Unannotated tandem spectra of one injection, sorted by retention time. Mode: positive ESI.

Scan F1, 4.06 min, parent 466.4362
[59.0611,23]
[272.1100,3]
[281.0534,12]
[343.0182,7]
[343.0653,13]
[425.3685,7]
[466.4370,100]

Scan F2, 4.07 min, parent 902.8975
[649.2122,5]
[689.2427,6]
[767.2887,14]
[807.3207,11]
[885.3652,100]
[886.3690,40]

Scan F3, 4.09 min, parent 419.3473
[81.0782,5]
[145.1064,9]
[147.1152,10]
[149.0234,14]
[159.1161,7]
[189.1227,5]
[199.1487,5]
[239.1804,6]
[271.2481,11]
[314.9846,5]
[353.3304,17]
[355.3428,5]
[358.9435,14]
[365.3191,85]
[383.3294,100]
[383.3584,4]
[401.3405,37]
[401.3552,18]

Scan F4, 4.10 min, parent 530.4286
[126.0517,2]
[195.0363,14]
[209.1243,2]
[292.2050,13]
[355.2816,1]
[530.4319,100]

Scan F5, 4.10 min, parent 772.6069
[133.0858,4]
[184.0725,39]
[755.5939,19]
[772.6060,100]

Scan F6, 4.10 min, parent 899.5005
[769.2905,12]
[888.3596,10]
[888.3911,10]
[891.3288,6]
[891.3748,100]
[891.4175,14]
[893.3934,13]

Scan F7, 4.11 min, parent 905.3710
[770.2961,5]
[810.3275,4]
[885.3666,18]
[886.3688,13]
[887.3704,10]
[888.3748,100]

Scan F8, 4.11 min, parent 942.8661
[552.4071,14]
[767.2982,7]
[769.3034,6]
[885.3716,46]
[886.3726,8]
[888.3652,11]
[888.4018,12]
[904.3435,100]
[907.3102,7]
[907.3517,10]
[908.3482,14]
[934.3367,6]
[942.8612,35]

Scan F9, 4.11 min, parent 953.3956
[69.0470,4]
[885.3610,13]
[907.3400,27]
[908.3612,6]
[953.3984,100]

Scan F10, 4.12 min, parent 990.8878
[195.0357,16]
[647.5099,5]
[807.3141,4]
[885.3660,100]
[902.3961,5]
[908.3470,29]
[990.8977,7]

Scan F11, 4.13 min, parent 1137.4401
[195.0358,10]
[253.0898,28]
[943.4182,100]
[1079.3989,6]
[1137.4467,28]

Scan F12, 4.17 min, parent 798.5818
[149.0230,19]
[167.0334,6]
[279.1591,8]
[391.2825,100]
[798.5760,13]

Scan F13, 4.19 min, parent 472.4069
[59.0628,49]
[195.0395,3]
[391.3151,3]
[411.9644,2]
[413.2709,15]
[414.2696,12]
[455.4004,5]
[472.4100,100]

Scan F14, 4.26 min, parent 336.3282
[55.0571,3]
[67.0565,2]
[69.0719,4]
[81.0720,5]
[83.0859,3]
[91.0553,2]
[95.0865,5]
[97.1016,2]
[109.1022,3]
[119.0859,2]
[121.1032,2]
[123.1182,3]
[135.1165,2]
[137.1340,2]
[147.1160,2]
[163.1465,2]
[175.1494,2]
[195.0370,3]
[301.2887,15]
[319.2998,44]
[336.3266,100]

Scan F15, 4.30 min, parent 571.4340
[133.0897,5]
[195.0382,9]
[232.9733,6]
[371.2263,8]
[372.2290,5]
[383.3307,100]
[383.3563,8]
[386.2744,8]
[467.2409,24]
[467.2752,6]
[509.2610,12]
[527.2289,6]
[527.2776,12]
[535.2620,9]
[571.4260,13]
[571.4399,27]

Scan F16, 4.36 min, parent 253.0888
[59.0629,35]
[116.9681,74]
[134.9785,6]
[195.0356,100]
[253.0894,12]

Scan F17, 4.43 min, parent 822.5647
[184.0732,24]
[804.5496,97]
[822.5593,100]

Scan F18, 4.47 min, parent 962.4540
[785.2968,16]
[903.3738,100]
[945.3732,7]
[945.4233,96]
[962.4496,31]

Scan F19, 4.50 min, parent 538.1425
[200.9671,4]
[207.0300,36]
[209.0111,5]
[223.0651,100]
[225.0433,23]
[266.9984,4]
[281.0501,87]
[297.0844,13]
[299.0605,66]
[341.0057,10]
[415.0374,8]
[503.1093,17]
[503.1238,6]
[518.3112,5]
[521.1166,41]
[538.1446,21]

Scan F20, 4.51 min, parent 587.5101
[123.1194,3]
[123.1293,1]
[195.0355,16]
[232.8860,1]
[250.1756,10]
[393.2927,3]
[393.3131,1]
[403.3582,3]
[514.4067,2]
[514.4359,7]
[525.3201,3]
[525.4542,6]
[587.5112,100]

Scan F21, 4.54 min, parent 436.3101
[374.2689,5]
[376.2883,60]
[394.3027,16]
[436.3116,100]

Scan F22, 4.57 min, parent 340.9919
[55.0553,16]
[56.0581,9]
[57.0682,11]
[57.0743,9]
[69.0714,9]
[79.0542,14]
[83.0885,33]
[95.0838,29]
[110.1010,21]
[121.1033,17]
[122.1056,14]
[125.1009,17]
[126.1330,10]
[128.1053,7]
[135.1186,25]
[139.1503,11]
[140.1142,11]
[154.1635,12]
[165.0685,16]
[305.2964,5]
[305.3154,35]
[322.3167,22]
[323.3213,100]

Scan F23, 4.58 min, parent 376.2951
[59.0640,2]
[107.0857,2]
[161.1432,1]
[182.1884,2]
[256.9640,5]
[315.9983,3]
[341.2571,4]
[341.3014,12]
[374.2681,5]
[376.2917,100]

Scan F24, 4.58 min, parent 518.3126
[123.1141,8]
[124.1188,4]
[180.9767,18]
[360.3228,64]
[427.3614,6]
[444.3739,7]
[444.3938,9]
[445.3835,16]
[445.4005,3]
[458.2894,10]
[518.3100,100]

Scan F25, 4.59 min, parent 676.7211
[303.3038,6]
[304.3085,6]
[321.3147,14]
[322.3177,12]
[338.3417,100]
[339.3455,98]

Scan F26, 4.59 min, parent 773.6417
[376.2864,8]
[436.3096,100]
[454.3163,4]
[773.6456,60]

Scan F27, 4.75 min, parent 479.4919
[59.0605,5]
[59.0711,2]
[81.0734,1]
[84.0827,5]
[123.1147,6]
[195.0318,2]
[241.1586,1]
[242.1569,1]
[298.0752,2]
[298.0923,1]
[298.2324,2]
[314.9802,3]
[329.2009,3]
[339.3452,2]
[376.3477,18]
[406.4100,1]
[462.4206,8]
[462.4784,3]
[479.4889,100]

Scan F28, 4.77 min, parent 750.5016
[184.0744,21]
[750.5061,100]

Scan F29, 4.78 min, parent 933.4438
[385.2758,9]
[518.1556,80]
[695.5004,100]
[846.3931,9]
[933.4374,51]

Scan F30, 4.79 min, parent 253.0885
[59.0629,39]
[116.9682,71]
[134.9789,7]
[195.0369,100]

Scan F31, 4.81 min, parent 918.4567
[503.1853,47]
[521.1970,3]
[831.4334,23]
[901.4256,5]
[918.4574,100]

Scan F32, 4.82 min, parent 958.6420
[59.0606,4]
[335.1815,6]
[337.1492,5]
[338.1385,15]
[509.1816,27]
[565.2416,7]
[621.3072,100]
[695.4902,14]
[695.5154,5]
[757.4214,47]
[837.4329,11]
[855.3904,41]
[855.4380,5]
[897.4234,7]
[900.4296,63]
[941.4090,13]
[941.4448,11]
[958.6407,46]

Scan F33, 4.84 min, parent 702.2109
[207.0318,4]
[223.0637,21]
[266.9999,12]
[281.0516,23]
[285.0096,5]
[297.0836,14]
[299.0624,6]
[315.0934,4]
[341.0188,34]
[355.0706,86]
[359.0292,8]
[371.1022,79]
[429.0894,59]
[445.1208,56]
[519.1391,5]
[667.1762,17]
[702.2140,100]

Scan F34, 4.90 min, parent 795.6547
[175.1325,4]
[483.3523,50]
[517.4719,100]
[601.5287,58]
[722.5786,4]
[737.5085,4]
[778.6397,17]

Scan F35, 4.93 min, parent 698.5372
[59.0649,8]
[415.0445,6]
[503.4462,24]
[503.4667,13]
[504.4610,100]
[517.4825,8]
[698.5378,80]

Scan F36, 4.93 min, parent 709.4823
[442.3714,6]
[515.4557,100]
[517.4683,12]
[709.4810,19]

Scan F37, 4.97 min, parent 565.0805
[195.0355,23]
[310.9947,6]
[329.0066,14]
[371.0533,100]
[565.0842,9]

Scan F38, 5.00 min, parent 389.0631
[116.9681,31]
[134.9778,5]
[195.0363,100]
[371.0574,18]
[389.0663,6]

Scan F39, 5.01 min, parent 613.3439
[116.9677,7]
[195.0364,100]
[223.0641,15]
[224.0641,9]
[226.0428,5]
[267.0010,5]
[281.0515,27]
[281.0703,5]
[282.0529,36]
[292.2048,5]
[297.0837,21]
[298.0886,35]
[299.0639,8]
[300.0569,9]
[355.0656,21]
[355.0830,11]
[356.0698,61]
[371.1001,14]
[372.1026,29]
[450.9738,12]
[517.4749,6]
[558.4723,20]
[596.1404,25]
[613.3477,22]

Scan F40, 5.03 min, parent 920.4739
[503.1809,5]
[505.1987,62]
[523.2115,3]
[532.4888,3]
[697.5143,16]
[833.4407,29]
[920.4756,100]

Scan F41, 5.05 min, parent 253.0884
[59.0632,39]
[116.9681,69]
[134.9785,5]
[195.0361,100]
[253.0899,12]

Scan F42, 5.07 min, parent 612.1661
[207.0317,17]
[223.0561,7]
[223.0620,12]
[265.0201,8]
[266.9927,8]
[268.9692,6]
[268.9838,4]
[281.0500,79]
[297.0831,64]
[299.0615,37]
[355.0680,100]
[355.1014,5]
[371.0986,63]
[373.0668,7]
[595.1083,10]
[595.1409,12]
[612.1686,91]

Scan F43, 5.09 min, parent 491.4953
[58.0676,1]
[59.0634,27]
[123.1143,2]
[195.0379,4]
[418.3654,3]
[418.3969,6]
[418.4148,5]
[418.4338,3]
[474.4155,2]
[491.4919,100]

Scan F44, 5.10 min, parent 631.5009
[59.0638,5]
[253.0982,6]
[302.1812,6]
[356.0751,4]
[358.2491,32]
[376.2586,100]
[512.4133,8]
[530.4270,10]
[614.4850,39]

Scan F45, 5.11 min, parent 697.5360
[503.4547,52]
[503.4803,6]
[514.4556,61]
[638.4543,100]

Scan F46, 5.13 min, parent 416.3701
[85.1037,4]
[101.1006,9]
[111.0484,18]
[129.0575,43]
[175.9312,9]
[199.0759,16]
[255.1927,43]
[255.2037,13]
[299.1544,35]
[354.9163,17]
[399.2447,52]
[399.2671,41]
[399.3278,22]
[399.3464,100]

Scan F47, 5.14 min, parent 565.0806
[195.0362,26]
[268.9489,7]
[310.9949,8]
[329.0067,17]
[353.0353,4]
[371.0558,100]
[565.0845,13]

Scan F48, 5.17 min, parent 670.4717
[59.0593,8]
[119.0878,35]
[239.2294,6]
[385.2964,56]
[385.3170,10]
[501.3583,29]
[501.3862,11]
[519.3672,100]
[653.4197,39]
[653.4456,48]
[653.4716,4]
[653.4920,9]
[670.4759,48]

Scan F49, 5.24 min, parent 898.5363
[184.0764,4]
[715.4647,14]
[715.5035,3]
[839.4671,14]
[840.6004,1]
[898.5326,100]

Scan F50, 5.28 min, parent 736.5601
[184.0730,21]
[446.3950,9]
[519.4775,11]
[519.5000,19]
[520.4907,9]
[678.5057,100]
[718.5157,12]

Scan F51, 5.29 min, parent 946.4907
[531.2202,66]
[623.4841,7]
[623.5107,5]
[859.4288,4]
[859.4634,16]
[859.4846,3]
[859.5369,3]
[946.4878,100]

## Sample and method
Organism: Mus musculus
Sample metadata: method: positive ion mode; health: control; material: Retina; genotype: db/m control
Data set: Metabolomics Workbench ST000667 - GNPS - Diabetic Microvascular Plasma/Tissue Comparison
